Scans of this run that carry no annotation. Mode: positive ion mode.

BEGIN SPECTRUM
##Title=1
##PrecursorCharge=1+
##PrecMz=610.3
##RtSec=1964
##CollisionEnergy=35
mz INTENSITY
195.1 14
196.2 7
236.2 8
365.2 6
366.2 17
368.2 8
369.3 12
397.2 48
398.2 95
437.1 13
448.2 54
449.2 100
578.2 36
592.2 6
END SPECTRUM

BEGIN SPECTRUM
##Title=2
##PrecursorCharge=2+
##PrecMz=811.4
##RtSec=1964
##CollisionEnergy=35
mz INTENSITY
666.2 11
667.0 7
680.3 53
681.0 14
722.8 9
736.8 100
737.5 30
788.3 19
789.0 5
793.6 10
1066.5 8
1164.7 12
1165.5 18
1222.5 10
END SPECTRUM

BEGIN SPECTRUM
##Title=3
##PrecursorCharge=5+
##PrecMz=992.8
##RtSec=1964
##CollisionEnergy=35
mz INTENSITY
700.7 55
764.8 65
821.3 58
934.7 74
944.8 58
1048.5 100
1049.1 44
1104.8 86
1105.9 47
1107.4 79
1145.2 75
1187.9 45
1236.6 41
1274.2 73
END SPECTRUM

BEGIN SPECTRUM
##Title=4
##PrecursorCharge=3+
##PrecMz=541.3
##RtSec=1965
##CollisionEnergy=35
mz INTENSITY
491.3 11
497.7 3
509.7 10
525.6 3
680.0 5
736.5 100
END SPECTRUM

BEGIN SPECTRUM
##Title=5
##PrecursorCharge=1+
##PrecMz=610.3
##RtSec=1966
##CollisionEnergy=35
mz INTENSITY
195.2 15
196.1 7
236.1 10
365.2 7
366.2 12
368.3 6
369.3 9
397.3 52
398.3 100
436.2 9
437.2 10
448.2 57
449.2 98
578.3 30
END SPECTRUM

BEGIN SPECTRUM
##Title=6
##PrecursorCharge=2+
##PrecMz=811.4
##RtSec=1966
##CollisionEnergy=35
mz INTENSITY
666.2 12
680.2 45
680.9 15
722.8 10
723.5 4
736.9 100
737.9 5
788.3 12
788.9 6
793.6 11
1066.4 5
1164.5 8
1165.5 17
1222.6 8
END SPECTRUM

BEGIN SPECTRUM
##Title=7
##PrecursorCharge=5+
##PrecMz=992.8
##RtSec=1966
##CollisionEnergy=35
mz INTENSITY
700.6 44
764.8 48
821.1 54
892.7 38
935.3 54
949.1 37
1048.4 79
1064.7 39
1104.9 100
1105.6 38
1107.4 69
1114.4 42
1187.7 46
1376.6 60
END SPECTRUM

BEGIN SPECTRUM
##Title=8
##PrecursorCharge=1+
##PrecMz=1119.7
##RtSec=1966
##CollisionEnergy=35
mz INTENSITY
823.8 100
END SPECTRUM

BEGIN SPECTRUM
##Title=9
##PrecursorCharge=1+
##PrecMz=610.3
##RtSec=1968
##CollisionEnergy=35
mz INTENSITY
195.2 10
196.2 5
236.2 7
365.1 8
366.3 18
368.4 8
369.4 8
397.3 48
398.3 94
436.1 6
437.2 12
448.2 54
449.3 100
578.2 36
END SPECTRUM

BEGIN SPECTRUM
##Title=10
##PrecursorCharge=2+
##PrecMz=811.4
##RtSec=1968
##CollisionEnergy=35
mz INTENSITY
666.2 15
666.8 6
680.2 72
681.0 15
722.8 14
736.7 100
737.5 49
788.5 26
793.5 11
1066.3 11
1164.6 12
1165.6 18
1166.5 9
1222.5 9
END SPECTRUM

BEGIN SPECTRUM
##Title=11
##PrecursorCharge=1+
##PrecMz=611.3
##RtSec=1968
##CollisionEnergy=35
mz INTENSITY
195.2 15
366.2 11
367.2 12
370.2 11
397.3 50
398.3 78
399.2 81
436.2 9
437.1 10
438.2 16
448.2 25
449.2 74
450.2 100
579.2 42
END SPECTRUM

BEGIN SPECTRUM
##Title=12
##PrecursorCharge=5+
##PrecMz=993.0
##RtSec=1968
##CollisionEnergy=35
mz INTENSITY
700.3 55
765.0 36
792.9 35
821.1 38
944.9 36
949.0 35
1048.5 100
1064.4 37
1065.1 40
1104.7 33
1105.6 51
1107.4 51
1188.0 33
1376.4 57
END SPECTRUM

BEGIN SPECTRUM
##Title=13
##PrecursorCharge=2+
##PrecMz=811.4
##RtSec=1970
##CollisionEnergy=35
mz INTENSITY
666.2 12
679.9 11
680.6 38
722.8 12
728.1 7
736.9 100
737.9 5
788.5 18
793.3 5
794.1 6
1066.5 6
1164.5 7
1165.6 15
1222.6 6
END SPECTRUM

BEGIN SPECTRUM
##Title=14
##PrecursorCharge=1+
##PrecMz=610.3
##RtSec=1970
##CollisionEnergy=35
mz INTENSITY
195.1 16
236.1 7
365.3 8
366.2 11
368.3 7
369.2 9
397.2 62
398.3 96
436.2 8
437.2 13
448.2 66
449.2 100
577.4 9
578.2 36
END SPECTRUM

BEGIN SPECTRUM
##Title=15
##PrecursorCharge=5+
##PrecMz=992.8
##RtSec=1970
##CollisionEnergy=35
mz INTENSITY
756.4 19
764.7 30
918.2 43
934.8 22
944.7 28
948.9 36
949.7 18
1048.6 36
1064.9 27
1104.9 100
1105.8 34
1107.2 24
1145.1 21
1236.1 36
END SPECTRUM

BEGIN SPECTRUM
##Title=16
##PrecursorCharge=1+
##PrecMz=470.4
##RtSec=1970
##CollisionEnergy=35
mz INTENSITY
235.3 51
243.1 100
278.1 87
377.1 45
380.7 46
381.9 54
382.5 40
406.8 46
410.2 47
424.3 58
429.2 70
447.8 39
452.4 63
461.8 58
END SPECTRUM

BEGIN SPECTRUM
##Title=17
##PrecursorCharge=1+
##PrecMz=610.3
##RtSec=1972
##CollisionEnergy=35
mz INTENSITY
195.1 15
196.1 8
236.2 13
365.2 9
366.3 16
368.2 7
369.2 11
397.2 45
398.2 93
436.2 9
437.1 16
448.2 53
449.2 100
578.2 35
END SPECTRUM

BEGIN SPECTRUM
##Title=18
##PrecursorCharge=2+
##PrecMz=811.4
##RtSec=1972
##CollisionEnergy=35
mz INTENSITY
666.3 20
679.9 24
680.6 53
722.9 17
736.7 100
737.4 44
788.4 29
793.6 12
1065.4 5
1066.4 10
1164.6 10
1165.5 19
1221.6 6
1222.5 12
END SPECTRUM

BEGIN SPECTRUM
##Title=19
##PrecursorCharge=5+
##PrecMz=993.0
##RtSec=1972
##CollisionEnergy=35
mz INTENSITY
700.4 26
821.3 35
877.6 30
918.4 42
934.7 27
944.9 68
949.4 61
1048.3 56
1064.8 24
1104.7 100
1188.5 29
1236.8 34
1274.6 30
1376.5 43
END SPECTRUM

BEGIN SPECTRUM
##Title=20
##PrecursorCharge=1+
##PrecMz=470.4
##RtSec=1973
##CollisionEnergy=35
mz INTENSITY
308.3 37
313.4 35
330.3 54
353.0 48
380.4 88
411.1 62
412.0 43
425.5 39
429.4 36
435.3 37
442.3 67
452.1 82
453.1 62
461.8 100
END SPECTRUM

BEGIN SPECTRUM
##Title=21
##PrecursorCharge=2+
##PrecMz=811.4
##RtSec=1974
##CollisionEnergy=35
mz INTENSITY
666.2 15
680.2 64
680.9 16
723.0 21
736.7 100
737.5 43
788.5 29
793.6 10
995.4 6
1066.4 10
1164.5 8
1165.5 24
1166.6 6
1222.5 9
END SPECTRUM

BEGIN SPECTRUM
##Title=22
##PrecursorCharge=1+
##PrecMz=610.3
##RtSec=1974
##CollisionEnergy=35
mz INTENSITY
195.2 13
236.2 8
365.3 8
366.2 12
368.3 8
369.2 8
397.2 50
398.3 91
436.3 7
437.2 11
448.2 54
449.2 100
577.4 6
578.3 40
END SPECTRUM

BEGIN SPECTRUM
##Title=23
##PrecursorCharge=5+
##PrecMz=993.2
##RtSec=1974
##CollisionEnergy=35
mz INTENSITY
700.4 75
764.7 77
944.8 66
949.1 51
1048.1 76
1049.1 53
1065.5 36
1105.0 100
1107.3 51
1108.0 49
1188.7 51
1236.1 51
1273.6 52
1376.9 69
END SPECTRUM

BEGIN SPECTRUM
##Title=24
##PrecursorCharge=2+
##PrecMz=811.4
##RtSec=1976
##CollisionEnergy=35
mz INTENSITY
666.5 14
680.2 39
680.9 19
722.8 13
728.4 5
736.9 100
788.6 17
793.3 6
794.1 5
1066.4 7
1164.5 6
1165.4 17
1166.5 4
1222.6 5
END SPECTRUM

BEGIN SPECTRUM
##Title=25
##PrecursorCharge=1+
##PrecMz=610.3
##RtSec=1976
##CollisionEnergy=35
mz INTENSITY
195.2 14
196.1 8
236.3 7
365.3 6
366.2 17
368.2 7
369.3 8
397.2 51
398.2 100
436.1 8
437.1 14
448.2 55
449.3 99
578.2 38
END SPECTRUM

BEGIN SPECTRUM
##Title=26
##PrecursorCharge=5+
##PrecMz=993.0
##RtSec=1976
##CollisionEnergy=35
mz INTENSITY
764.4 45
765.4 23
918.2 22
944.9 26
949.1 37
949.9 17
1048.0 19
1048.6 25
1064.8 20
1104.9 100
1144.9 44
1273.9 38
1274.9 24
1376.5 34
END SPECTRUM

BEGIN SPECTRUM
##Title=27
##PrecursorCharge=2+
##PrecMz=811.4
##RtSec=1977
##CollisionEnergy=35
mz INTENSITY
666.1 16
680.3 69
723.0 18
728.5 5
736.8 100
737.4 32
788.5 29
793.6 13
1065.5 5
1066.5 7
1164.5 10
1165.5 19
1166.4 7
1222.5 10
END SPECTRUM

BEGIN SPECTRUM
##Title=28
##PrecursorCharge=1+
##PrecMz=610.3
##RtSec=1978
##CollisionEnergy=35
mz INTENSITY
195.2 18
236.1 8
365.3 7
366.2 13
368.2 5
369.2 8
397.3 61
398.2 100
436.2 8
437.2 12
448.1 59
449.1 94
577.4 8
578.3 27
END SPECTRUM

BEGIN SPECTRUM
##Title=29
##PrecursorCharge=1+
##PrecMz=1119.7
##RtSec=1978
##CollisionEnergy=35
mz INTENSITY
446.6 76
793.6 56
828.2 81
1059.3 100
END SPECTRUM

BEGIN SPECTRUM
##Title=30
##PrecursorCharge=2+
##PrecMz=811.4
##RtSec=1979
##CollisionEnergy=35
mz INTENSITY
666.2 12
666.9 5
679.9 10
680.5 42
722.8 10
736.9 100
737.9 5
788.5 19
793.6 9
1065.6 5
1164.5 7
1165.5 14
1166.5 6
1222.7 6
END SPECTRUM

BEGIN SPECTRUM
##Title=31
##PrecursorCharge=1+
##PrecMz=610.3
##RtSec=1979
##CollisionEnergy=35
mz INTENSITY
195.1 13
196.1 5
236.1 6
365.2 7
366.3 12
368.3 6
369.3 9
397.2 51
398.2 99
436.2 10
437.2 10
448.1 58
449.1 100
578.2 32
END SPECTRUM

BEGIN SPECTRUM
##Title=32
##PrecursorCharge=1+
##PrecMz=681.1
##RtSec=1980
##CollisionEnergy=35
mz INTENSITY
323.2 5
344.1 8
359.1 100
END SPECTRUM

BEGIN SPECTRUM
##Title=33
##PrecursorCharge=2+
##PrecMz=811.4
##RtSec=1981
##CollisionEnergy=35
mz INTENSITY
666.2 13
680.2 40
680.9 14
722.7 11
723.4 5
728.0 8
736.9 100
788.3 11
793.5 6
1066.4 6
1164.7 7
1165.6 15
1166.5 5
1222.5 8
END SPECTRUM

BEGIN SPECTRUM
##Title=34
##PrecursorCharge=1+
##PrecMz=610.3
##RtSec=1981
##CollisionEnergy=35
mz INTENSITY
195.2 12
196.2 6
236.3 10
365.2 7
366.3 14
368.0 7
369.3 6
397.2 50
398.2 100
436.1 8
437.1 15
448.2 59
449.2 94
578.3 34
END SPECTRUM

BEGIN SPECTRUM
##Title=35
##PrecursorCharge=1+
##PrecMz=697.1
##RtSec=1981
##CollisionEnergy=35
mz INTENSITY
260.1 7
330.1 15
345.1 100
353.1 7
END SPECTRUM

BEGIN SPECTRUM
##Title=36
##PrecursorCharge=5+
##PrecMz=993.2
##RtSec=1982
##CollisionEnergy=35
mz INTENSITY
700.8 48
756.6 51
821.9 37
830.4 40
945.3 59
949.1 65
1048.4 79
1049.3 41
1105.0 100
1107.3 63
1145.4 57
1207.9 58
1274.1 91
1377.4 47
END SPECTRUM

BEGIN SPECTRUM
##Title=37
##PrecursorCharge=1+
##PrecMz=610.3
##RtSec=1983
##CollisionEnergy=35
mz INTENSITY
195.1 16
196.1 4
236.2 7
365.3 7
366.2 12
368.2 6
369.3 10
397.2 42
398.3 100
436.2 6
437.1 13
448.2 48
449.2 98
578.1 36
END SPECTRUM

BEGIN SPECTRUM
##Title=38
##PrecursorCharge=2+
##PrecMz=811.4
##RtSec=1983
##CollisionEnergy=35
mz INTENSITY
666.7 8
680.2 50
681.0 15
722.8 13
723.5 7
727.9 6
736.7 100
737.5 26
788.4 20
793.6 11
1066.5 8
1164.6 9
1165.5 17
1222.5 9
END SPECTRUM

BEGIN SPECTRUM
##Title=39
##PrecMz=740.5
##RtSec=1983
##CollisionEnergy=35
mz INTENSITY
598.8 5
599.5 100
END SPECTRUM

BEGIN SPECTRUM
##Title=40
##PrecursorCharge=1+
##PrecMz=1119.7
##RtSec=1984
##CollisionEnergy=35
mz INTENSITY
614.2 24
650.6 18
734.4 23
819.3 36
821.2 78
877.7 48
902.6 72
921.3 29
1015.3 100
END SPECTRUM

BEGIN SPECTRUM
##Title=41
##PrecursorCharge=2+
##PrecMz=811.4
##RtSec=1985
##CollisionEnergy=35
mz INTENSITY
666.3 15
679.8 12
680.5 67
722.7 14
728.4 7
736.7 100
737.4 39
788.5 26
793.6 10
1065.5 6
1066.5 6
1164.6 12
1165.6 19
1222.6 9
END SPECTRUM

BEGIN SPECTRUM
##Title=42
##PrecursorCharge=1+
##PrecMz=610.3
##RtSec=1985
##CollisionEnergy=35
mz INTENSITY
195.1 20
236.2 10
365.2 12
366.3 13
368.2 10
369.2 9
397.2 73
398.2 99
436.2 10
437.1 13
448.2 78
449.2 100
577.3 9
578.3 39
END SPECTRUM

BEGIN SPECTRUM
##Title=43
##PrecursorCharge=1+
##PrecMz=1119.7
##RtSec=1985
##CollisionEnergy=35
mz INTENSITY
541.3 24
636.5 21
768.4 47
795.2 80
829.7 100
939.3 53
END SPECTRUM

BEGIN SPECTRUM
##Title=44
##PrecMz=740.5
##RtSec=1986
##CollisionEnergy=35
mz INTENSITY
599.5 100
END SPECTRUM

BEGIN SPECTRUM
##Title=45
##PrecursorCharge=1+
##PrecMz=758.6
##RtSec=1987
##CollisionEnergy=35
mz INTENSITY
341.1 6
415.1 19
478.4 88
496.4 35
502.7 100
646.0 5
721.7 12
END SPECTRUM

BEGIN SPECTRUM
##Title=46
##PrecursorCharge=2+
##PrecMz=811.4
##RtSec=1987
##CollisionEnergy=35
mz INTENSITY
666.4 20
680.2 47
680.9 18
723.0 18
736.7 100
737.5 34
788.5 17
794.0 5
994.5 5
1066.4 10
1164.5 8
1165.5 16
1166.5 6
1222.5 6
END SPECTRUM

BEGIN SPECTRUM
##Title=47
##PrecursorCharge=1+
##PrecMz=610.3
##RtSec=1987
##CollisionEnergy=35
mz INTENSITY
195.1 17
236.2 8
365.2 10
366.2 15
368.2 7
369.3 10
397.2 65
398.2 97
436.2 11
437.2 11
448.2 69
449.3 100
577.3 9
578.3 37
END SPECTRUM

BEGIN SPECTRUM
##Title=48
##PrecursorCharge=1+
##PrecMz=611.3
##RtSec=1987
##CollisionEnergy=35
mz INTENSITY
195.0 16
196.2 13
367.2 10
370.3 8
397.3 41
398.2 77
399.3 94
437.2 8
438.2 11
448.3 32
449.2 74
450.2 100
578.6 12
579.4 46
END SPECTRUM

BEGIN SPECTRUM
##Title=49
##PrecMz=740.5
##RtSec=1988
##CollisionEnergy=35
mz INTENSITY
599.4 100
END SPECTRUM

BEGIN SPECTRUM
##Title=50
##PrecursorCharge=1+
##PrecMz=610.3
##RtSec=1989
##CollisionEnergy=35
mz INTENSITY
195.0 20
196.1 4
236.2 6
365.2 4
366.2 16
368.3 6
369.2 11
397.2 53
398.2 99
436.4 9
437.1 13
448.2 52
449.2 100
578.2 35
END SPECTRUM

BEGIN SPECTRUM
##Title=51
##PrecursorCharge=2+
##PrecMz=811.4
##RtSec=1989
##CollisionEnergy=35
mz INTENSITY
666.2 13
680.3 69
681.4 5
722.8 12
736.8 100
737.4 32
788.5 24
793.3 5
794.0 10
1066.4 8
1164.5 10
1165.5 19
1166.7 6
1222.6 6
END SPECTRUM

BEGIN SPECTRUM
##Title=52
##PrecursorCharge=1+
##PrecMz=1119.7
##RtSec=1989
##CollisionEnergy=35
mz INTENSITY
666.9 24
683.3 14
810.2 28
810.9 17
837.5 100
959.5 22
1044.8 34
1059.2 36
END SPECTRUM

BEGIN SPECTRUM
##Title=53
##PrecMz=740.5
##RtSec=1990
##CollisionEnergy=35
mz INTENSITY
599.3 100
END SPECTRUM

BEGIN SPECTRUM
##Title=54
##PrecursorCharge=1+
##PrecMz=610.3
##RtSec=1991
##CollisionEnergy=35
mz INTENSITY
195.1 15
196.2 10
236.3 7
365.2 6
366.2 13
369.2 7
397.2 56
398.3 99
436.2 9
437.1 13
448.2 69
449.2 100
577.2 7
578.3 35
END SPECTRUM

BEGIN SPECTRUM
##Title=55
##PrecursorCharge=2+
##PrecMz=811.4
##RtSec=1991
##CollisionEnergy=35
mz INTENSITY
666.3 21
680.2 58
680.9 16
723.0 17
736.7 100
737.4 39
788.5 23
793.6 11
1065.4 4
1066.5 8
1164.4 8
1165.5 20
1166.5 5
1222.6 9
END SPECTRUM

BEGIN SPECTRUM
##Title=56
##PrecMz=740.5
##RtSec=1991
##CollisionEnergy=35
mz INTENSITY
599.4 100
END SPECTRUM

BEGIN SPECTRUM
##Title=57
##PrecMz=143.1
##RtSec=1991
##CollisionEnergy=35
mz INTENSITY
97.3 4
102.2 7
122.8 6
125.1 100
END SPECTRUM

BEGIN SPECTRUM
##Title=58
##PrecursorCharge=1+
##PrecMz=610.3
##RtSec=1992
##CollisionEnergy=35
mz INTENSITY
195.1 17
196.2 7
236.2 6
365.3 7
366.3 13
369.1 10
397.2 52
398.2 98
436.1 7
437.2 15
448.2 62
449.2 100
577.7 12
578.3 33
END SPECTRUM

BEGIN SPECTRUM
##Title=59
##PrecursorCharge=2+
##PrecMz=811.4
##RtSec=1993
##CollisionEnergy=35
mz INTENSITY
666.4 15
680.3 50
681.0 15
722.7 12
728.1 7
736.8 100
737.4 24
788.5 25
793.3 5
794.0 8
1066.5 7
1164.5 8
1165.5 19
1222.5 9
END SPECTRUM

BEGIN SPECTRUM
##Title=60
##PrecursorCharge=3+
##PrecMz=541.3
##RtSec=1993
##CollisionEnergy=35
mz INTENSITY
491.4 11
497.6 3
509.6 8
525.5 5
680.0 6
736.5 100
737.4 4
END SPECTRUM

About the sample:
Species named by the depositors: Spinacia oleracea
MS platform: LTQ-FT (Thermo Fisher Scientific)
Sample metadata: tissue: leaf; cultivar: Kurohaminstarland; organism: Spinacia oleracea
Dataset: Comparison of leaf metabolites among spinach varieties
